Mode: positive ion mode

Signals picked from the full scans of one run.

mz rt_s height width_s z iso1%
554.566 912 3.7e1 5 - -
338.348 912 3.0e1 6 - -
498.511 912 2.3e1 3 - -
598.528 912 1.8e1 6 - -
705.707 912 8.4e0 5 - -
505.463 912 5.8e0 4 - -
605.596 913 1.9e1 3 - -
509.515 913 1.8e1 5 - -
588.554 913 1.6e1 4 - -
256.923 913 3.0e1 8 - -
578.575 913 2.9e1 7 - -
715.210 913 1.9e1 4 - -
547.505 913 1.4e1 5 - -
471.313 913 1.3e1 3 - -
112.969 913 1.3e1 8 - -
304.910 913 1.1e1 5 - -
594.607 914 3.2e1 8 - -
109.521 914 1.4e1 8 - -
165.996 914 3.7e1 18 - -
552.553 914 3.2e1 7 - -
470.480 914 1.6e1 4 - -
630.596 914 1.5e1 13 - -
928.259 914 1.0e1 5 - -
102.011 914 6.1e0 5 - -
146.985 915 2.8e1 3 - -
113.972 915 2.0e1 3 - -
549.536 915 2.0e1 4 - -
676.677 915 1.9e1 2 - -
149.034 915 1.3e1 5 - -
124.968 915 1.1e1 5 - -
559.520 915 9.1e0 6 - -
522.507 915 3.2e1 5 - -
560.532 915 2.4e1 4 - -
542.568 915 1.8e1 10 - -
454.438 915 9.8e0 6 - -
110.025 916 3.0e1 7 - -
102.132 916 1.8e1 12 - -
521.505 916 1.4e1 3 - -
147.952 916 1.2e1 5 - -
556.479 916 9.4e0 5 - -
215.900 916 8.1e0 7 - -
589.266 916 7.1e0 4 - -
574.545 916 2.8e1 4 - -
117.965 916 2.7e1 9 - -
244.895 916 1.9e1 6 - -
154.970 916 1.6e1 3 - -
100.972 916 1.2e1 4 - -
112.975 916 1.2e1 3 - -
620.617 917 3.2e1 7 1 52
137.972 917 1.9e1 12 - -
142.997 917 3.7e1 25 - -
634.640 917 3.5e1 10 - -
526.543 917 2.9e1 5 - -
482.477 917 2.8e1 5 - -
241.894 917 2.8e1 5 - -
453.788 917 2.8e1 8 - -
646.646 917 2.1e1 4 - -
670.630 917 1.5e1 8 - -
642.594 917 1.4e1 7 - -
533.498 917 1.2e1 5 - -
625.651 917 1.2e1 7 - -
111.875 917 7.1e0 3 - -
656.626 918 1.3e1 4 - -
548.533 918 3.1e1 11 - -
660.653 918 2.8e1 3 - -
593.284 918 2.7e1 4 - -
547.513 918 1.8e1 5 - -
637.645 918 1.5e1 4 - -
704.697 918 1.3e1 5 - -
101.969 918 1.1e1 4 - -
466.462 918 9.1e0 4 - -
618.607 919 3.1e1 6 - -
427.318 919 1.4e1 4 - -
608.622 919 4.4e1 6 - -
524.516 919 3.2e1 5 - -
650.663 919 2.3e1 5 - -
577.554 919 1.9e1 8 - -
528.564 919 1.8e1 6 - -
527.549 919 1.2e1 4 - -
284.921 920 4.5e1 20 - -
624.640 920 2.7e1 3 - -
313.916 920 2.1e1 7 - -
647.653 920 2.0e1 4 - -
551.543 920 2.6e1 11 - -
609.635 920 2.0e1 8 - -
313.909 920 2.0e1 6 - -
507.485 920 1.7e1 6 - -
662.657 920 1.7e1 8 - -
661.669 920 1.6e1 9 - -
145.963 921 4.2e1 10 - -
534.514 921 3.7e1 11 - -
141.959 921 3.6e1 4 - -
607.595 921 2.4e1 4 - -
156.999 921 2.1e1 5 - -
183.972 921 1.9e1 9 - -
244.897 921 1.7e1 3 - -
188.985 921 1.1e1 7 - -
172.995 921 7.1e0 7 - -
554.579 921 2.9e1 8 - -
588.555 921 2.8e1 4 - -
484.495 921 1.8e1 6 - -
684.655 921 1.5e1 7 - -
598.526 921 1.5e1 4 - -
686.683 921 1.2e1 7 - -
138.983 922 3.4e1 16 - -
537.522 922 2.2e1 4 - -
614.561 922 2.0e1 6 - -
103.963 922 1.9e1 5 - -
470.469 922 1.1e1 6 - -
540.555 922 4.1e1 6 - -
496.494 922 3.3e1 9 - -
633.638 922 2.1e1 9 - -
281.922 922 6.1e0 4 - -
510.511 923 4.3e1 4 - -
590.577 923 3.8e1 11 1 59
596.625 923 3.1e1 17 - -
676.669 923 2.2e1 7 - -
688.653 923 1.6e1 7 - -
466.443 923 1.2e1 5 - -
458.833 923 9.1e0 5 - -
522.506 924 3.7e1 12 - -
520.498 924 3.0e1 4 - -
602.571 924 2.6e1 6 - -
555.583 924 1.4e1 4 - -
732.725 924 1.1e1 5 - -
158.980 924 1.0e1 6 - -
639.180 924 7.1e0 5 - -
486.496 924 6.1e0 3 - -
576.566 924 3.7e1 9 - -
142.996 924 3.5e1 22 - -
592.595 924 3.4e1 4 - -
114.021 924 2.3e1 7 - -
480.454 924 2.0e1 7 - -
600.562 924 1.8e1 4 - -
705.664 924 6.1e0 3 - -
526.536 925 3.2e1 5 - -
574.540 925 3.1e1 14 - -
167.993 925 1.1e1 4 - -
646.637 925 2.7e1 9 - -
546.517 925 2.6e1 10 - -
630.603 925 2.4e1 6 - -
586.546 925 2.3e1 5 - -
658.642 925 1.9e1 3 - -
679.707 925 8.1e0 5 - -
147.949 925 7.1e0 3 - -
338.356 926 2.8e1 4 - -
551.532 926 2.8e1 3 - -
241.893 926 1.9e1 5 - -
573.529 926 1.2e1 4 - -
595.610 926 2.2e1 3 - -
103.959 926 1.7e1 7 - -
179.003 926 1.2e1 7 - -
102.508 926 1.1e1 5 - -
664.676 927 2.5e1 4 - -
535.516 927 2.0e1 10 - -
495.480 927 1.1e1 3 - -
383.282 927 6.1e0 4 - -
580.589 928 3.9e1 10 - -
593.592 928 2.4e1 10 - -
605.586 928 1.7e1 4 - -
523.508 928 1.7e1 2 - -
492.457 928 1.4e1 6 - -
125.980 928 8.1e0 4 - -
619.432 928 5.8e0 5 - -
622.637 928 4.4e1 9 - -
137.970 928 1.7e1 8 - -
105.959 928 1.0e1 6 - -
145.959 929 3.8e1 4 - -
567.582 929 2.9e1 7 - -
715.205 929 2.3e1 16 - -
102.094 929 1.6e1 11 - -
215.901 929 8.1e0 6 - -
100.014 929 4.2e1 5 - -
656.608 929 2.0e1 5 - -
576.555 930 4.0e1 12 - -
245.889 930 3.5e1 7 - -
581.592 930 2.3e1 5 - -
575.550 930 1.7e1 3 - -
413.264 930 9.1e0 4 - -
1025.186 930 7.1e0 3 - -
562.540 930 4.5e1 12 - -
113.969 930 2.2e1 9 - -
609.624 930 2.1e1 6 - -
633.623 930 1.8e1 3 - -
484.502 930 1.8e1 7 - -
544.511 930 1.4e1 3 - -
583.634 930 1.4e1 7 - -
413.281 930 1.2e1 4 - -
627.581 930 1.1e1 6 - -
498.504 931 2.4e1 7 - -
508.486 931 2.2e1 4 - -
555.589 931 1.4e1 4 - -
746.766 931 1.2e1 4 - -
105.955 931 8.2e0 4 - -
491.442 931 8.1e0 4 - -
588.563 931 3.7e1 4 1 59
117.968 931 1.6e1 3 - -
645.616 931 1.4e1 5 - -
560.529 932 3.2e1 8 - -
539.534 932 2.8e1 7 - -
165.998 932 2.8e1 10 - -
644.621 932 2.3e1 3 - -
577.554 932 2.1e1 5 - -
663.658 932 1.6e1 6 - -
109.523 932 1.2e1 11 - -
548.521 932 4.4e1 4 - -
146.988 932 3.2e1 9 - -
110.023 932 3.0e1 39 - -
539.554 932 2.6e1 5 - -
525.522 932 2.5e1 4 - -
551.534 932 2.3e1 3 - -
182.200 932 1.4e1 6 - -
622.643 933 3.6e1 7 - -
533.491 933 1.4e1 8 - -
928.236 933 1.3e1 4 - -
507.475 933 1.3e1 7 - -
667.690 933 1.0e1 8 - -
619.608 933 2.0e1 8 - -
523.517 933 1.9e1 4 - -
511.510 933 1.9e1 5 - -
482.479 933 1.7e1 2 - -
170.107 933 7.1e0 6 - -
313.920 934 2.1e1 3 - -
532.501 934 2.1e1 9 - -
642.588 934 2.0e1 5 - -
598.641 934 1.8e1 6 - -
486.509 934 1.6e1 6 - -
530.478 934 1.4e1 11 - -
117.965 934 1.4e1 6 - -
115.968 934 2.9e1 3 - -
676.679 934 2.6e1 7 - -
141.961 935 3.7e1 8 - -
145.961 935 3.4e1 5 - -
509.506 935 1.8e1 11 - -
701.677 935 1.4e1 4 - -
111.123 935 5.1e0 6 - -
508.500 935 2.9e1 5 - -
101.014 935 2.8e1 11 - -
692.716 935 1.8e1 3 - -
691.706 935 1.4e1 6 - -
302.909 935 1.2e1 5 - -
504.464 935 1.2e1 6 - -
728.699 935 9.7e0 10 - -
643.595 935 9.1e0 5 - -
354.950 935 7.1e0 5 - -
115.972 936 3.2e1 12 - -
644.612 936 2.8e1 4 1 57
674.665 936 2.8e1 12 - -
609.622 936 2.7e1 5 - -
555.579 936 2.3e1 7 - -
678.700 936 2.0e1 3 - -
535.508 936 2.0e1 6 - -
698.661 936 1.7e1 5 - -
500.532 936 1.1e1 5 - -
663.461 936 1.0e1 5 - -
730.738 936 9.7e0 6 - -
512.532 936 3.6e1 7 - -
660.642 936 2.6e1 8 - -
636.647 937 3.8e1 7 - -
526.536 937 3.2e1 3 - -
650.665 937 3.2e1 10 - -
586.545 937 2.0e1 3 - -
149.033 937 1.0e1 4 - -
600.550 937 2.4e1 4 - -
611.632 937 1.9e1 3 - -
391.277 937 1.4e1 4 - -
241.899 937 1.4e1 4 - -
642.603 937 1.3e1 3 - -
533.503 937 1.3e1 4 - -
620.620 938 3.8e1 3 - -
588.559 938 3.2e1 12 - -
492.460 938 1.9e1 7 - -
721.608 938 6.1e0 5 - -
616.593 938 3.5e1 10 - -
551.546 938 3.1e1 10 - -
558.496 938 1.8e1 6 - -
542.471 938 8.7e0 5 - -
656.625 939 1.7e1 5 - -
156.995 939 1.4e1 7 - -
102.511 939 9.1e0 13 - -
582.606 939 3.4e1 5 - -
520.490 939 3.0e1 8 - -
678.678 939 2.9e1 9 - -
577.562 939 2.8e1 7 - -
532.497 939 2.3e1 8 - -
140.965 939 2.2e1 7 - -
183.975 939 1.8e1 3 - -
554.567 940 4.2e1 7 - -
632.620 940 3.6e1 9 - -
539.543 940 3.0e1 6 - -
587.535 940 1.9e1 9 - -
647.633 940 1.8e1 5 - -
113.970 940 1.7e1 10 - -
114.018 940 1.6e1 14 - -
102.091 940 1.4e1 6 - -
510.516 940 4.2e1 6 - -
626.664 940 1.7e1 5 - -
241.891 940 1.5e1 4 - -
157.001 940 1.2e1 3 - -
579.583 941 3.7e1 10 - -
526.547 941 3.9e1 5 - -
715.212 941 2.5e1 5 1 63
603.575 941 2.1e1 4 - -
466.443 941 1.1e1 5 - -
648.643 942 3.8e1 4 - -
186.991 942 3.7e1 6 - -
644.622 942 3.0e1 5 - -
643.580 942 9.9e0 5 - -
171.155 942 8.3e0 4 - -
574.548 942 3.8e1 13 - -
575.546 942 2.4e1 9 - -
537.526 942 2.3e1 4 - -
734.738 942 1.0e1 5 - -
101.968 942 9.7e0 8 - -
616.580 943 3.1e1 4 - -
496.491 943 2.6e1 6 - -
602.571 943 3.3e1 6 - -
560.525 943 3.1e1 13 - -
146.985 943 2.7e1 6 - -
506.482 943 2.2e1 5 1 50
575.424 943 1.1e1 4 - -
927.261 944 2.5e1 7 - -
140.970 944 1.9e1 6 - -
589.548 944 1.8e1 7 - -
509.496 944 1.5e1 4 - -
493.469 944 1.0e1 4 - -
732.710 944 6.1e0 5 - -
595.602 944 3.3e1 5 - -
618.599 944 3.2e1 4 - -
648.657 944 3.0e1 3 - -
791.225 944 7.1e0 4 - -
229.153 944 7.1e0 4 - -
650.669 945 3.0e1 3 - -
603.562 945 2.2e1 4 - -
117.965 945 1.4e1 3 - -
636.646 945 4.2e1 4 - -
630.612 945 4.2e1 10 - -
593.597 945 4.1e1 5 - -
582.600 945 3.4e1 4 - -
520.504 945 3.1e1 3 - -
646.637 945 2.9e1 4 - -
690.685 945 2.4e1 7 - -
649.644 945 2.4e1 6 - -
499.506 945 1.3e1 3 - -
483.491 945 1.1e1 5 - -
628.577 946 2.5e1 5 - -
642.605 946 2.4e1 4 - -
535.506 946 1.7e1 3 - -
495.470 946 1.6e1 4 - -
170.100 946 1.1e1 6 - -
698.672 946 1.1e1 4 - -
636.659 946 4.5e1 8 - -
567.565 946 3.9e1 9 - -
605.581 946 3.3e1 5 - -
565.553 946 3.3e1 6 - -
715.193 946 1.9e1 5 - -
137.970 946 1.0e1 12 - -
510.509 947 3.3e1 3 - -
600.562 947 3.0e1 14 - -
549.521 947 2.0e1 6 - -
665.672 947 1.9e1 8 - -
657.625 947 1.6e1 6 - -
730.720 947 1.3e1 5 - -
605.593 947 3.2e1 5 - -
678.692 947 2.7e1 6 - -
101.513 947 2.2e1 16 - -
928.233 947 1.7e1 3 - -
149.031 947 1.5e1 5 - -
544.479 947 1.2e1 3 - -
102.510 947 8.1e0 4 - -
535.496 948 2.2e1 6 - -
393.225 948 1.1e1 4 - -
113.964 948 9.8e0 4 - -
223.996 948 4.4e1 12 - -
534.509 948 2.9e1 4 - -
607.603 948 2.7e1 4 - -
586.543 948 2.3e1 5 - -
615.581 948 1.9e1 8 - -
482.483 948 1.9e1 4 - -
604.594 949 4.4e1 3 - -
602.578 949 4.3e1 3 - -
646.627 949 3.3e1 4 - -
672.653 949 2.5e1 9 - -
138.987 949 2.0e1 8 - -
668.604 949 1.7e1 6 - -
659.645 949 1.4e1 3 - -
718.698 949 1.3e1 5 - -
623.649 949 3.1e1 3 - -
553.570 949 2.5e1 5 - -
690.694 949 2.2e1 5 - -
642.596 949 2.1e1 4 - -
575.547 949 1.9e1 6 - -
679.697 949 1.2e1 4 - -
652.660 950 3.2e1 5 - -
715.214 950 2.7e1 6 - -
537.533 950 2.4e1 8 - -
498.515 950 2.4e1 9 - -
556.590 950 2.1e1 4 - -
470.480 950 1.3e1 6 - -
504.456 950 1.3e1 6 - -
